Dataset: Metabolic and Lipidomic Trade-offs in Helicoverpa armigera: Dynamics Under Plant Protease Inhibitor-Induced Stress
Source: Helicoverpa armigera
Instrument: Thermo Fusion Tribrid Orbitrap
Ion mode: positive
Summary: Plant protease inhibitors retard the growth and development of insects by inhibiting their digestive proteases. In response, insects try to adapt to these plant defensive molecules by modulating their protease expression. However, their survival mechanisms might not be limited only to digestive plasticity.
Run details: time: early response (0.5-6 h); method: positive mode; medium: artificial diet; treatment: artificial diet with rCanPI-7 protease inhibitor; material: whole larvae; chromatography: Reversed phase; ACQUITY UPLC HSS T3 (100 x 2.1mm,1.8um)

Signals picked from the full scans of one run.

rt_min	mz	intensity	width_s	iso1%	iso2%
0.73	366.210	1.0e5	14	-	-
0.73	306.262	9.9e4	7	-	-
0.73	568.308	9.5e4	11	-	-
0.73	357.129	9.5e4	11	-	-
0.73	359.144	9.3e4	13	-	-
0.73	285.074	9.1e4	9	-	-
0.73	351.200	8.8e4	9	-	-
0.73	647.390	8.4e4	7	-	-
0.73	309.108	8.2e4	11	-	-
0.73	417.330	8.2e4	9	-	-
0.73	311.204	7.5e4	9	-	-
0.73	369.129	6.8e4	9	-	-
0.73	604.261	6.8e4	13	-	-
0.73	329.108	6.1e4	7	-	-
0.73	531.253	6.1e4	13	-	-
0.73	283.092	5.8e4	9	-	-
0.73	267.125	5.8e4	11	-	-
0.73	681.374	5.6e4	11	-	-
0.73	399.319	5.4e4	7	-	-
0.73	517.204	5.3e4	9	-	-
0.73	424.205	5.0e4	14	-	-
0.73	290.205	5.0e4	16	-	-
0.73	361.160	4.8e4	14	-	-
0.73	484.299	4.7e4	7	-	-
0.76	412.243	5.2e5	11	21	-
0.76	383.180	4.9e5	13	22	7
0.76	516.296	3.9e5	9	28	-
0.76	423.283	3.5e5	34	-	-
0.76	439.206	2.8e5	14	-	-
0.76	371.144	2.2e5	9	-	-
0.76	311.123	2.1e5	14	-	-
0.76	345.129	1.9e5	9	-	-
0.76	498.285	1.5e5	9	-	-
0.76	466.288	1.3e5	11	-	-
0.76	329.134	9.4e4	11	-	-
0.76	260.220	9.0e4	7	-	-
0.76	413.154	8.3e4	13	-	-
0.76	409.303	7.9e4	9	-	-
0.76	415.170	7.6e4	9	-	-
0.76	435.221	7.2e4	7	-	-
0.76	399.175	7.1e4	13	-	-
0.76	397.160	6.7e4	13	-	-
0.76	367.206	6.6e4	13	-	-
0.76	403.170	6.6e4	13	-	-
0.76	411.319	6.2e4	9	-	-
0.76	267.097	5.9e4	7	-	-
0.76	339.118	5.5e4	9	-	-
0.76	538.278	5.2e4	7	-	-
0.76	353.134	4.8e4	9	-	-
0.76	439.277	4.7e4	20	-	-
0.76	327.118	4.5e4	13	-	-
0.79	474.161	3.6e5	11	20	-
0.79	436.205	2.3e5	11	25	-
0.79	381.165	1.9e5	13	23	-
0.79	313.139	1.6e5	13	-	-
0.79	341.134	1.0e5	9	-	-
0.79	548.295	9.8e4	13	-	-
0.79	455.201	9.0e4	14	-	-
0.79	337.139	8.1e4	11	-	-
0.79	320.216	8.0e4	18	-	-
0.79	410.228	7.4e4	11	-	-
0.79	379.149	5.8e4	14	-	-
0.79	464.298	5.7e4	9	-	-
0.79	351.155	5.5e4	11	-	-
0.79	397.267	5.5e4	16	-	-
0.79	288.179	5.2e4	11	-	-
0.79	373.267	4.6e4	11	-	-
0.82	590.282	7.7e5	11	29	-
0.82	443.238	5.6e5	9	28	-
0.82	568.321	4.9e5	14	27	-
0.82	441.293	4.4e5	16	24	-
0.82	943.521	3.2e5	11	58	19
0.82	340.155	2.9e5	9	-	-
0.82	510.279	2.9e5	11	20	-
0.82	328.223	2.2e5	13	-	-
0.82	395.217	1.5e5	9	-	-
0.82	307.188	1.2e5	16	-	-
0.82	269.173	1.1e5	11	-	-
0.82	508.264	9.9e4	14	36	-
0.82	285.108	8.9e4	13	-	-
0.82	415.199	8.6e4	7	-	-
0.82	308.220	8.3e4	9	-	-
0.82	387.212	7.8e4	11	-	-
0.82	356.277	7.6e4	18	-	-
0.82	320.277	7.4e4	9	-	-
0.82	457.217	7.1e4	16	-	-
0.82	411.175	6.2e4	14	-	-
0.82	396.270	5.5e4	11	-	-
0.82	309.225	5.3e4	16	-	-
0.82	471.196	5.2e4	11	-	-
0.82	343.150	5.2e4	11	-	-
0.82	422.308	4.7e4	9	-	-
0.82	307.246	4.7e4	7	-	-
0.82	413.191	4.5e4	11	-	-
0.85	309.204	5.9e5	14	18	-
0.85	291.193	5.0e5	16	19	-
0.85	344.210	4.0e5	9	30	-
0.85	441.222	3.9e5	13	19	-
0.85	588.266	2.5e5	14	30	-
0.85	481.264	2.4e5	13	30	-
0.85	334.293	2.4e5	7	-	-
0.85	496.324	2.3e5	9	24	-
0.85	399.283	2.2e5	11	-	-
0.85	385.196	2.1e5	16	21	26
0.85	397.196	1.9e5	13	-	-
0.85	297.144	1.9e5	9	-	-
0.85	574.308	1.7e5	16	34	-
0.85	327.214	1.4e5	16	-	-
0.85	268.223	1.4e5	7	-	-
0.85	427.264	1.4e5	13	-	-
0.85	273.183	1.4e5	16	-	-
0.85	363.154	1.4e5	14	-	-
0.85	462.340	1.1e5	11	-	-
0.85	466.173	1.1e5	9	-	-
0.85	512.295	1.0e5	11	-	-
0.85	407.157	9.0e4	9	-	-
0.85	401.155	8.8e4	13	-	-
0.85	289.178	7.7e4	16	-	-
0.85	325.199	7.5e4	16	-	-
0.85	399.212	7.4e4	13	-	-
0.85	312.249	7.3e4	5	-	-
0.85	449.146	7.2e4	9	-	-
0.85	385.340	7.1e4	13	-	-
0.85	339.155	6.8e4	16	-	-
0.85	341.170	6.5e4	13	-	-
0.85	398.287	6.4e4	15	-	-
0.85	456.329	6.3e4	11	-	-
0.85	347.240	6.1e4	14	-	-
0.85	385.256	6.1e4	16	-	-
0.85	383.240	5.8e4	18	-	-
0.85	459.197	5.6e4	13	-	-
0.85	480.252	5.5e4	16	-	-
0.85	362.251	4.9e4	13	-	-
0.85	460.397	4.8e4	9	-	-
0.85	393.309	4.7e4	11	-	-
0.85	321.144	4.5e4	14	-	-
0.88	554.342	1.2e6	9	35	6
0.88	550.311	9.8e5	13	30	-
0.88	358.225	7.0e5	9	32	-
0.88	532.300	3.1e5	11	28	-
0.88	349.196	2.6e5	15	21	-
0.88	517.327	2.5e5	9	28	-
0.88	592.298	2.5e5	7	35	-
0.88	405.272	2.5e5	15	29	-
0.88	458.345	2.3e5	13	25	-
0.88	344.241	2.0e5	11	-	-
0.88	465.291	1.5e5	11	-	-
0.88	395.180	1.5e5	16	21	-
0.88	464.280	1.4e5	11	-	-
0.88	482.291	1.4e5	11	30	-
0.88	312.223	1.3e5	18	-	-
0.88	363.298	1.3e5	13	-	-
0.88	269.079	1.2e5	7	-	-
0.88	424.286	1.1e5	32	-	-
0.88	379.303	1.1e5	7	-	-
0.88	474.259	1.0e5	11	-	-
0.88	490.253	7.8e4	11	-	-
0.88	369.222	7.3e4	16	-	-
0.88	309.144	6.8e4	9	-	-
0.88	461.238	6.3e4	11	-	-
0.88	463.275	6.2e4	14	-	-
0.88	516.306	5.9e4	9	-	-
0.88	307.129	5.3e4	13	-	-
0.88	513.243	5.3e4	16	-	-
0.88	387.270	5.2e4	28	-	-
0.88	265.178	4.9e4	16	-	-
0.92	297.240	1.2e6	13	19	-
0.92	371.217	1.1e6	11	18	6
0.92	355.243	7.0e5	11	18	-
0.92	500.301	6.9e5	11	24	-
0.92	463.254	5.2e5	11	23	-
0.92	315.251	3.3e5	13	-	-
0.92	295.129	3.2e5	13	13	-
0.92	333.261	3.0e5	11	20	-
0.92	483.340	2.6e5	13	36	-
0.92	448.303	2.5e5	9	27	-
0.92	280.233	2.2e5	13	-	-
0.92	288.251	2.0e5	11	19	-
0.92	430.292	1.9e5	9	-	-
0.92	391.183	1.7e5	13	-	-
0.92	300.324	1.4e5	9	-	-
0.92	516.329	1.3e5	9	-	-
0.92	393.165	1.3e5	13	-	-
0.92	576.324	1.1e5	11	-	-
0.92	536.293	1.1e5	11	-	-
0.92	504.269	9.8e4	7	-	-
0.92	502.241	9.5e4	7	41	-
0.92	347.160	8.6e4	11	-	-
0.92	510.339	7.4e4	11	-	-
0.92	572.292	7.0e4	14	-	-
0.92	941.506	6.9e4	11	-	-
0.92	323.160	6.6e4	13	-	-
0.92	402.282	6.2e4	16	-	-
0.92	283.189	6.1e4	15	-	-
0.92	279.155	6.0e4	13	-	-
0.92	372.272	5.3e4	14	-	-
0.92	492.314	5.0e4	13	-	-
0.92	265.214	4.6e4	9	-	-
0.92	522.283	4.4e4	11	-	-
0.95	441.128	2.8e5	11	32	-
0.95	281.100	2.7e5	9	-	-
0.95	329.230	2.4e5	15	20	-
0.95	811.304	1.2e5	7	-	-
0.95	253.139	1.1e5	7	-	-
0.95	277.189	1.0e5	9	-	-
0.95	269.113	9.5e4	7	-	-
0.95	467.201	9.4e4	11	-	-
0.95	261.220	8.8e4	11	-	-
0.95	488.295	7.9e4	9	-	-
0.95	515.259	7.8e4	9	-	-
0.95	485.236	5.2e4	9	-	-
0.95	377.170	4.7e4	9	-	-
0.98	475.277	1.2e6	11	24	9
0.98	293.209	9.7e5	20	26	-
0.98	432.235	7.3e5	18	29	-
0.98	351.212	6.5e5	15	22	-
0.98	260.257	6.4e5	11	16	-
0.98	409.160	4.9e5	11	22	-
0.98	447.280	4.7e5	11	25	-
0.98	372.241	4.3e5	11	29	10
0.98	275.199	4.3e5	18	21	-
0.98	267.121	3.8e5	11	15	-
0.98	431.215	3.4e5	9	24	-
0.98	401.298	3.3e5	11	19	-
0.98	331.246	3.1e5	18	17	-
0.98	369.167	3.0e5	9	23	-
0.98	349.175	2.7e5	14	25	-
0.98	394.233	2.1e5	9	-	-
0.98	451.360	1.7e5	7	-	-
0.98	418.220	1.1e5	7	-	-
0.98	376.303	1.1e5	11	-	-
0.98	281.170	8.7e4	11	-	-
0.98	283.116	8.2e4	9	-	-
0.98	542.283	7.9e4	9	-	-
0.98	263.090	6.9e4	7	-	-
0.98	265.105	6.8e4	7	-	-
0.98	499.286	6.8e4	18	-	-
0.98	279.091	6.8e4	14	-	-
0.98	412.303	6.6e4	7	-	-
0.98	469.262	6.0e4	7	-	-
0.98	255.194	4.9e4	9	-	-
1.01	351.191	7.8e5	9	-	-
1.01	311.220	7.2e5	18	-	-
1.01	574.287	6.5e5	7	29	-
1.01	558.314	6.3e5	9	40	-
1.01	556.298	6.3e5	9	28	-
1.01	572.272	5.5e5	7	28	-
1.01	318.189	5.1e5	11	17	-
1.01	492.269	5.1e5	9	30	-
1.01	556.358	4.9e5	7	-	-
1.01	258.277	3.0e5	11	-	-
1.01	370.329	2.8e5	13	29	-
1.01	351.251	2.4e5	13	33	-
1.01	502.288	2.4e5	11	-	-
1.01	460.361	2.3e5	9	-	-
1.01	356.145	1.1e5	7	-	-
1.01	424.215	6.2e4	13	-	-
1.01	425.248	4.8e4	16	-	-
1.04	348.309	7.8e5	9	-	-
1.04	425.227	7.8e5	13	21	-
1.04	476.274	4.7e5	11	23	-
1.04	383.217	3.7e5	11	-	-
1.04	409.254	3.4e5	20	35	-
1.04	445.324	3.3e5	11	-	-
1.04	379.186	3.1e5	14	17	-
1.04	346.257	3.1e5	22	-	-
1.04	465.024	2.9e5	9	-	-
1.04	467.021	2.4e5	14	-	-
1.04	408.308	1.8e5	7	-	-
1.04	440.334	1.8e5	23	-	-
1.04	369.261	1.7e5	14	-	-
1.04	507.232	1.6e5	11	-	-
1.04	380.275	1.5e5	11	-	-
1.04	414.213	1.4e5	11	-	-
1.04	396.249	1.3e5	7	-	-
1.04	323.220	1.2e5	27	-	-
1.04	404.298	1.1e5	14	-	-
1.07	427.314	9.4e5	12	22	-
1.07	503.309	4.4e5	12	35	-
1.07	274.255	4.2e5	12	-	-
1.07	381.201	2.9e5	16	-	-
1.07	363.212	2.1e5	12	-	-
1.07	427.068	1.4e5	11	-	-
1.07	346.293	1.3e5	11	-	-
1.07	362.288	1.1e5	14	-	-
1.07	486.303	9.3e4	9	-	-
1.07	489.312	8.0e4	58	-	-
1.07	328.246	7.3e4	25	-	-
1.10	453.165	1.1e6	11	21	-
1.10	275.284	6.0e5	11	-	-
1.10	649.522	5.9e5	7	39	-
1.10	275.624	4.0e5	7	-	-
1.10	356.254	4.0e5	9	-	-
1.10	272.930	3.7e5	7	-	-
1.10	398.239	2.1e5	5	-	-
1.10	274.542	2.0e5	11	-	-
1.10	449.296	1.3e5	14	-	-
1.10	368.248	7.7e4	23	-	-
1.10	445.265	7.2e4	21	-	-
1.10	423.272	6.5e4	23	-	-
1.13	274.258	9.0e5	11	-	-
1.13	435.212	8.3e5	11	26	-
1.13	277.279	3.0e5	9	-	-
1.13	341.194	3.0e5	11	-	-
1.13	470.256	2.5e5	9	-	-
1.13	688.474	2.4e5	7	-	-
1.13	414.283	2.4e5	11	-	-
1.13	437.191	1.9e5	11	-	-
1.13	397.256	1.7e5	12	-	-
1.13	523.417	1.1e5	7	-	-
1.13	406.350	7.5e4	9	-	-
1.13	480.329	6.9e4	13	-	-
1.15	274.261	1.2e6	11	-	-
1.15	274.289	9.8e5	9	-	-
1.15	275.265	5.6e5	11	-	-
1.15	371.277	3.1e5	11	-	-
1.15	442.350	2.6e5	16	-	-
1.15	419.238	2.1e5	12	-	-
1.15	318.310	2.0e5	7	-	-
1.15	274.296	2.0e5	11	-	-
1.15	274.309	1.8e5	11	-	-
1.15	644.449	1.3e5	7	-	-
1.15	372.345	1.0e5	18	-	-
1.15	198.220	7.9e4	12	-	-
1.18	411.269	3.3e5	16	28	-
1.18	407.238	2.7e5	16	20	-
1.18	427.243	2.6e5	18	-	-
1.18	494.285	1.5e5	23	-	-
1.18	269.164	1.3e5	7	-	-
1.18	511.325	1.2e5	18	-	-
1.18	375.154	6.9e4	9	-	-
1.21	316.283	1.2e6	9	17	-
1.21	334.293	3.3e5	9	17	-
1.21	423.212	3.0e5	20	-	-
1.21	359.180	2.9e5	11	-	-
1.21	616.430	2.1e5	5	-	-
1.21	230.246	1.1e5	9	-	-
1.21	440.274	9.1e4	14	-	-
1.21	373.173	7.5e4	18	-	-
1.21	367.329	6.2e4	7	-	-
1.24	329.241	5.3e5	11	16	-
1.24	450.319	4.9e5	13	34	-
1.24	426.319	4.7e5	11	25	-
1.24	425.146	4.1e5	11	19	-
1.24	367.244	3.3e5	27	-	-
1.24	475.290	2.9e5	9	23	-
1.24	409.172	2.7e5	9	19	-
1.24	343.293	2.3e5	9	-	-
1.24	432.308	2.0e5	14	32	-
1.24	359.256	1.5e5	14	-	-
1.24	414.298	1.3e5	11	-	-
1.24	351.223	9.0e4	9	-	-
1.24	365.275	8.4e4	7	-	-
1.24	404.217	8.1e4	9	-	-
1.24	641.266	7.7e4	14	-	-
1.24	288.251	7.6e4	7	-	-
1.24	490.290	6.7e4	14	-	-
1.24	494.248	5.1e4	13	-	-
1.27	387.191	1.2e6	13	18	-
1.27	619.284	2.5e5	13	43	-
1.27	357.199	2.0e5	21	-	-
1.27	639.248	1.7e5	16	21	-
1.27	554.342	1.7e5	13	-	-
1.27	300.288	1.5e5	11	-	-
1.27	344.277	1.4e5	22	-	-
1.27	409.303	1.3e5	14	-	-
1.27	469.262	1.2e5	13	28	-
1.27	373.271	1.0e5	9	-	-
1.27	636.311	9.7e4	14	-	-
1.27	399.283	7.5e4	9	-	-
1.27	432.248	7.0e4	7	-	-
1.27	349.196	6.9e4	9	-	-
1.27	309.204	6.7e4	11	-	-
1.27	559.317	6.1e4	14	-	-
1.27	472.301	5.9e4	9	-	-
1.27	478.335	5.4e4	13	-	-
1.27	655.222	5.2e4	14	-	-
1.27	626.480	5.1e4	9	-	-
1.27	265.214	5.1e4	23	-	-
1.27	407.276	5.1e4	16	-	-
1.27	513.398	4.5e4	9	-	-
1.30	617.266	4.4e5	14	31	-
1.30	612.311	4.4e5	14	32	-
1.30	463.254	4.2e5	11	31	-
1.30	408.272	2.5e5	11	-	-
1.30	601.274	1.9e5	13	29	-
1.30	312.251	1.6e5	14	-	-
1.30	332.314	1.2e5	11	-	-
1.30	721.401	7.9e4	11	-	-
1.30	269.209	7.6e4	54	-	-
1.30	344.241	7.4e4	13	-	-
1.30	346.226	6.6e4	7	-	-
1.30	633.241	6.6e4	13	-	-
1.30	860.524	5.9e4	22	-	-
1.30	559.263	5.4e4	14	-	-
1.30	301.174	4.9e4	9	-	-
1.33	577.274	1.1e6	16	30	6
1.33	466.290	8.2e5	14	28	-
1.33	544.264	6.5e5	14	31	9
1.33	647.446	2.3e5	13	34	-
